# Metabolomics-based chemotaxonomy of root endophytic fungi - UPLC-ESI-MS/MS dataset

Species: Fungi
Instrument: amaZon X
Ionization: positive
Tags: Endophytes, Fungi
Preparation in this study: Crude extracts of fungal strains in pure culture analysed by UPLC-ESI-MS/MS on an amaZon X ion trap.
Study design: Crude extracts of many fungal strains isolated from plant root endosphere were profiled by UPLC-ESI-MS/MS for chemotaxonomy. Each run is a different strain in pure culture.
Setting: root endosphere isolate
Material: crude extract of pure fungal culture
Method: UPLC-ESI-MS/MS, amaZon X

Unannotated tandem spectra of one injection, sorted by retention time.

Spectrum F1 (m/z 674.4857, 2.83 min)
505.835 9
550.907 11
557.841 8
563.900 24
585.940 5
586.929 8
601.955 16
603.025 54
603.918 21
604.114 7
619.966 16
620.997 7
638.005 69
639.006 59
640.043 12
655.979 100
656.999 27
658.033 7

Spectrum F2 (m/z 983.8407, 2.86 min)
672.056 8
673.070 6
674.011 100
674.179 16
674.994 12

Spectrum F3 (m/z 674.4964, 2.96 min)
336.866 30
349.334 17
396.991 33
420.901 31
509.117 63
519.772 16
535.864 15
559.928 31
579.897 33
599.773 16
602.959 41
603.928 21
619.939 80
638.067 39
638.877 59
639.064 59
655.976 100
657.116 23

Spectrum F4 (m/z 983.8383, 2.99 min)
588.052 4
654.053 3
671.761 5
671.986 12
672.159 9
673.065 17
674.044 100
674.391 7
675.140 9
683.896 4
711.771 3
721.865 3
814.303 5
903.085 12
937.129 8
967.058 9

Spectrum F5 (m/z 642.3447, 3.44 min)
412.930 39
466.116 28
513.955 26
524.009 24
531.872 32
538.944 64
539.929 28
541.946 22
549.931 20
551.020 27
570.018 100
576.961 29
577.966 22
580.054 23
587.985 26
589.116 38
605.984 45
622.960 27

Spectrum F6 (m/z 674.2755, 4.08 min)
288.867 42
330.852 28
439.803 32
525.274 28
531.736 38
542.828 38
554.866 32
555.864 32
579.982 81
582.011 33
583.834 100
583.977 27
611.930 35
637.852 63
654.905 33
655.061 28
655.982 30
657.054 83

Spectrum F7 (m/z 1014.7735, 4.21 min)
562.977 29
563.985 11
580.989 35
582.023 13
582.987 9
659.036 16
660.017 5
677.044 9
693.066 7
694.092 34
695.006 100
695.188 10
695.993 18
801.186 8
801.834 19
802.034 9
802.333 6
802.778 6

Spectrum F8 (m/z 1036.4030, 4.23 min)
488.862 22
489.906 5
573.923 3
601.074 7
602.090 6
602.925 100
603.115 18
603.929 32
604.941 6
716.047 3
717.014 6

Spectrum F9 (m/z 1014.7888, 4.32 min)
562.966 19
579.951 5
580.940 15
581.932 4
583.008 6
658.987 12
659.962 4
676.966 7
693.058 7
694.044 21
694.300 4
695.007 100
695.220 5
696.029 18
800.696 5
801.025 4
801.312 6
801.726 9

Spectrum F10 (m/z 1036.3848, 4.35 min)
368.772 3
488.775 13
489.859 4
569.805 4
573.828 3
601.873 7
602.926 100
603.193 7
603.877 30
649.116 3
715.957 8
716.999 10
767.888 8
768.960 4
769.900 5
999.095 4
1017.287 3

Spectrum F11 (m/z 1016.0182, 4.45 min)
433.741 15
528.772 16
582.985 36
587.750 36
598.929 19
607.086 21
691.740 16
693.247 15
693.997 25
694.797 28
694.988 34
695.794 21
696.972 100
700.711 19
721.954 19
722.980 30
725.084 15
996.957 43

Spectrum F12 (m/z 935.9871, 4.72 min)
640.074 11
641.095 5
642.023 100
642.247 5
642.997 19

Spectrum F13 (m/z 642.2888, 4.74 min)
459.919 23
473.799 20
475.803 20
488.803 17
491.829 22
502.940 22
503.826 28
531.875 52
541.964 18
568.959 16
570.008 21
571.866 14
579.972 21
588.012 16
588.940 23
605.971 48
623.992 100
625.070 15

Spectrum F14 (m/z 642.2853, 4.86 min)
316.772 47
391.834 42
435.803 42
472.898 80
477.772 45
499.803 48
503.022 45
513.804 100
517.897 44
537.023 48
554.971 88
555.187 56
566.053 56
567.901 49
579.885 72
605.961 98
623.143 70
624.022 44

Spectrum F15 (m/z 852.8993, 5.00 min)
380.182 5
398.190 28
399.164 15
706.454 100
706.657 11
707.391 71
707.586 14
708.434 24
709.436 4

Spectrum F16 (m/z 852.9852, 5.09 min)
380.146 4
398.174 25
399.160 9
531.196 7
643.034 3
706.370 100
706.579 16
706.697 5
707.415 66
708.358 17
708.518 5

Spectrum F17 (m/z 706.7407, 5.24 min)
380.304 53
398.075 71
399.209 14
504.925 5
520.865 29
557.273 30
560.375 100
561.333 48
570.366 27
618.986 5
626.147 26
687.052 9
704.700 19

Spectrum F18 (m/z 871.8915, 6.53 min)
617.184 10
712.433 16
713.408 11
730.395 24
731.479 18
740.295 20
772.493 11
825.570 81
826.396 31
827.426 26
835.383 10
843.454 100
843.651 25
844.510 50
845.527 21
853.502 69
854.536 36
855.444 13

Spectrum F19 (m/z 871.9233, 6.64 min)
712.426 29
713.365 8
730.361 14
730.564 11
731.451 18
741.339 11
745.474 9
772.498 8
825.436 66
826.455 36
827.483 13
828.430 7
843.509 100
844.550 61
845.511 18
853.492 65
854.474 35
855.470 10

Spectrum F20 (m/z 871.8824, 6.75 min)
599.305 6
712.427 11
713.351 11
730.426 16
731.464 6
740.460 19
741.410 6
772.444 7
825.438 55
825.610 13
826.524 30
827.446 10
828.484 6
843.499 100
844.565 42
853.445 55
854.565 16
855.408 6

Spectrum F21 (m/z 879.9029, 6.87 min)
333.978 10
447.074 14
699.348 22
700.313 9
732.329 10
750.335 11
819.426 17
820.423 19
834.433 100
835.425 50
836.500 16
844.368 14
851.478 100
852.434 58
861.463 10
862.410 95
863.369 47
864.548 11

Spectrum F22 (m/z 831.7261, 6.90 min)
379.072 4
492.046 13
492.263 4
493.151 4
605.268 100
606.259 30
813.478 43
814.472 18

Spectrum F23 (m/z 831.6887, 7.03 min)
492.153 12
493.065 5
605.267 100
606.259 22
813.482 72
814.437 28

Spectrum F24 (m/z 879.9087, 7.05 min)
296.116 41
330.084 31
517.270 32
558.084 36
598.331 73
624.586 45
626.084 25
690.259 38
724.272 27
727.428 26
732.522 47
736.209 31
834.481 100
851.352 59
851.606 37
861.402 54
862.367 97
862.546 38

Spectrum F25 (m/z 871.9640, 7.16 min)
599.268 10
627.285 9
659.300 10
712.341 21
713.411 12
730.421 23
731.459 14
740.439 33
758.378 9
825.482 69
826.555 31
827.499 18
843.489 100
843.662 12
844.505 45
845.547 10
853.481 67
854.486 19

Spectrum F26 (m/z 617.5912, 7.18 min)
292.055 36
337.798 4
338.055 100
339.022 37
361.018 3
379.021 15
424.949 17
442.901 65
443.116 43
493.022 17
537.029 5
575.912 20
591.875 14
599.208 12

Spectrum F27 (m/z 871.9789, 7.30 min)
712.444 19
730.427 23
731.484 16
740.366 20
741.364 11
741.571 7
758.418 8
772.509 10
825.444 54
825.598 9
826.530 33
827.477 19
843.490 100
844.492 43
845.498 18
853.482 57
854.501 18
855.506 10

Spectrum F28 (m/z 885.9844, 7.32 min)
726.388 15
727.402 8
740.457 5
744.422 16
745.418 9
754.458 11
758.441 7
772.456 8
826.538 11
839.543 46
840.487 15
840.689 11
841.556 12
857.541 100
858.591 48
859.589 14
867.488 39
868.530 29

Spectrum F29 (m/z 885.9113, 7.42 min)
632.294 16
726.484 11
727.311 25
746.377 14
756.179 25
825.516 15
839.417 37
840.433 14
840.657 15
841.542 19
842.566 13
857.518 100
858.514 51
867.359 22
867.589 24
868.268 22
868.523 24
869.455 19

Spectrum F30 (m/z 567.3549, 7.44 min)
531.017 34
531.982 18
549.005 100
549.980 29

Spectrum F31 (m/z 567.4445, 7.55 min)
377.027 14
378.091 5
513.007 4
531.002 40
532.020 16
548.988 100
549.996 39
550.956 3

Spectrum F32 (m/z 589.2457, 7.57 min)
191.772 22
289.958 8
290.804 22
309.991 14
335.959 14
355.741 24
402.897 12
407.927 13
439.034 33
464.843 100
465.892 20
466.772 39
543.052 8
551.272 33
553.145 7
570.995 79
571.181 12
571.959 9

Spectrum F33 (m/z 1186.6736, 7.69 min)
575.944 4
602.054 6
603.045 30
604.074 14
604.995 29
605.961 7
618.042 10
619.028 8
620.012 100
621.016 51
622.013 6
716.245 7
716.761 5
1150.256 6
1151.215 4
1166.257 6
1168.240 24
1169.255 10

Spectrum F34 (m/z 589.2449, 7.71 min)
292.793 4
378.926 22
383.048 13
408.366 92
410.927 40
423.302 21
438.960 75
448.916 100
450.902 27
465.990 74
477.852 19
535.299 11
551.086 57
570.459 69
571.114 17
571.896 46

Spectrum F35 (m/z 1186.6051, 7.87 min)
601.964 11
602.961 38
604.037 16
604.947 27
605.985 8
619.047 14
620.002 100
621.007 55
1114.243 9
1115.254 10
1132.240 34
1133.282 28
1150.248 56
1151.227 47
1166.224 17
1167.236 15
1168.277 83
1169.241 53

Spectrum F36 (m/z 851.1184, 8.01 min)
248.897 32
318.193 100
319.178 19
436.772 20
509.928 34
533.939 27
539.428 41
583.053 46
623.115 20
641.303 25
715.712 24
751.054 30
762.365 21
789.147 23
797.148 25
811.459 48
814.651 19
832.553 17

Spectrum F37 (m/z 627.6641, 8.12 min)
209.107 6
271.954 15
272.977 15
289.976 23
291.003 6
310.069 8
338.012 23
339.048 10
356.046 9
425.046 9
498.178 14
522.124 15
582.239 19
583.115 9
599.281 6
609.270 20
610.196 100
611.207 29

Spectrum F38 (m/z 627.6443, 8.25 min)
184.962 4
209.102 6
271.959 7
272.923 8
289.940 8
310.054 5
338.052 24
339.049 6
356.077 6
425.050 4
481.103 5
522.139 13
582.185 23
583.272 9
609.332 14
610.231 100
611.182 27
612.187 5

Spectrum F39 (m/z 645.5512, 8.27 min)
274.960 5
290.091 9
306.834 7
310.990 4
316.053 4
351.772 5
377.928 4
441.115 4
471.045 20
481.803 9
540.229 16
560.084 10
568.084 4
574.335 4
617.241 6
626.344 8
627.234 100
628.323 28

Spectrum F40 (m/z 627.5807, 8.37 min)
209.043 12
271.923 7
272.901 9
289.699 8
289.902 7
321.019 5
338.010 20
356.025 7
425.118 10
481.072 9
522.134 12
523.194 7
565.137 5
582.160 28
583.274 17
609.230 16
610.251 100
611.203 41

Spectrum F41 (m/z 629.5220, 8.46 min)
273.990 27
274.973 43
291.931 43
292.941 8
310.133 8
338.038 19
356.046 9
425.017 13
496.178 11
524.153 17
525.196 11
541.903 8
542.163 12
585.264 8
601.276 13
611.271 98
612.212 100
613.227 27

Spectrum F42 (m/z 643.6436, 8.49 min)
287.929 15
288.935 4
305.960 10
338.081 4
482.125 5
494.189 5
599.271 32
600.257 10
625.235 100
626.174 33
627.216 6

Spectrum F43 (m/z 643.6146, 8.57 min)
287.967 15
288.922 4
305.964 11
338.071 5
425.052 6
482.135 4
494.144 7
598.225 3
599.260 35
600.265 10
625.224 100
626.196 33
627.240 7

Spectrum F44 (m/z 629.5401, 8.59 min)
256.820 7
273.985 14
274.891 38
275.945 13
291.986 52
315.919 7
338.051 15
356.104 10
425.017 14
496.095 13
497.109 7
524.091 7
542.036 10
584.175 7
601.222 14
611.271 100
612.268 98
613.171 27

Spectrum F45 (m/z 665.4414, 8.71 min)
196.953 6
327.876 8
334.788 6
359.960 11
437.009 4
443.082 6
460.968 5
504.099 10
516.120 27
517.152 8
534.155 100
535.166 30
536.163 6
560.164 18
621.195 13
622.137 6
647.222 5
648.240 6

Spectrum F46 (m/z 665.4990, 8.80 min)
196.913 4
282.897 4
327.853 8
334.846 6
359.966 6
361.055 5
442.931 5
463.147 5
504.168 9
516.075 23
517.124 9
522.155 5
534.181 100
535.144 20
536.111 6
548.085 7
560.051 5
621.264 23

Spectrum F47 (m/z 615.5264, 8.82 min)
258.890 11
260.882 42
310.098 24
310.990 13
338.090 47
338.998 16
355.102 14
356.010 16
453.910 10
554.236 28
555.235 10
570.147 11
580.202 36
596.207 24
597.138 14
598.183 100
599.188 55
600.194 14

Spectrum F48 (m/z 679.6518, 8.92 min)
326.885 27
377.043 58
471.959 72
531.064 45
549.083 100
550.000 34
566.990 27
567.168 23
568.151 41
573.398 41
587.030 56
588.034 46
600.225 20
625.147 19
643.114 27
658.710 18
661.193 80
662.087 17

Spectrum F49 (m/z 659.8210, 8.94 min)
372.900 4
408.797 3
503.068 5
558.965 7
569.013 8
576.976 3
587.044 24
605.077 23
625.108 12
641.211 7
642.172 100
642.618 6
643.212 65
644.137 6

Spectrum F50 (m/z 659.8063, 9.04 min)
216.897 7
288.834 10
351.804 9
373.022 11
517.132 12
559.046 7
587.117 11
605.060 21
607.203 13
614.343 25
616.366 12
625.897 7
640.074 20
641.053 10
641.290 9
642.191 100
643.202 99
643.513 14

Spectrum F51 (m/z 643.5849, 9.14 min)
287.851 21
305.853 11
310.105 11
337.981 4
407.022 6
425.059 9
464.102 5
482.098 4
483.050 6
494.201 5
556.133 4
579.241 4
599.199 39
600.214 13
615.325 4
625.262 100
626.233 47
627.185 15

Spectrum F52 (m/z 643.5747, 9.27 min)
226.177 5
269.951 3
287.847 30
292.022 4
305.864 3
311.147 4
372.845 5
421.928 4
425.015 6
482.136 5
494.041 7
598.835 7
599.156 14
600.220 11
615.116 3
625.234 100
626.209 26
627.217 4

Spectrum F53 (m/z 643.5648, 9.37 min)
265.991 5
287.954 7
288.827 4
305.923 14
356.094 5
464.202 5
494.146 7
496.054 7
498.960 4
526.110 7
584.990 5
598.056 7
599.209 17
600.087 13
615.267 6
625.227 100
626.212 49
627.110 15

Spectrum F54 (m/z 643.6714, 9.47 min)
260.959 4
265.053 3
286.959 3
287.983 9
313.084 3
348.959 3
425.038 6
443.075 4
468.928 5
494.150 4
526.084 5
538.018 3
599.236 36
600.258 6
614.455 7
625.241 100
626.226 29
627.203 5

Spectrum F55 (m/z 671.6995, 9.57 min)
254.174 5
287.916 12
305.907 17
338.112 4
366.109 5
452.994 4
492.178 4
510.150 5
522.145 4
566.185 6
626.222 4
627.271 38
628.277 19
643.289 4
653.275 100
654.267 44
655.218 8

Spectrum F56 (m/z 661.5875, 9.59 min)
408.935 3
531.047 4
585.111 11
586.021 4
603.064 6
607.137 4
613.160 3
625.171 26
626.141 13
627.078 3
642.837 5
643.128 100
644.183 26
645.119 7

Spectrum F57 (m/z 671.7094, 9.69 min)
271.709 15
287.881 20
320.022 13
400.468 10
453.105 19
502.150 10
510.240 12
522.108 39
573.242 18
580.115 9
597.930 7
627.185 18
627.366 29
628.332 9
628.588 15
653.238 100
654.176 41
655.361 19

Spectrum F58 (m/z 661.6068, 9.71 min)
441.803 6
457.960 4
551.235 8
578.741 5
584.971 10
585.202 7
586.075 8
587.068 5
587.965 8
595.848 5
603.180 9
614.101 5
625.119 32
626.099 11
640.028 4
643.106 100
644.169 19
645.081 6

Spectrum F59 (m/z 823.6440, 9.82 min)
423.028 35
477.038 26
495.033 12
551.132 14
569.096 27
570.234 18
623.227 100
624.239 37
625.194 14
629.244 48
677.341 49
678.351 22
679.265 11
695.261 35
696.143 13
723.215 10
751.292 51
769.319 70

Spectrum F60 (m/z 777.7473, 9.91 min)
522.164 3
534.142 17
535.174 3
537.252 4
617.355 3
628.278 10
629.202 4
646.332 45
647.273 11
648.286 5
665.238 100
666.203 33
667.184 9
733.432 4
749.376 4
759.199 5
759.566 4
760.467 5
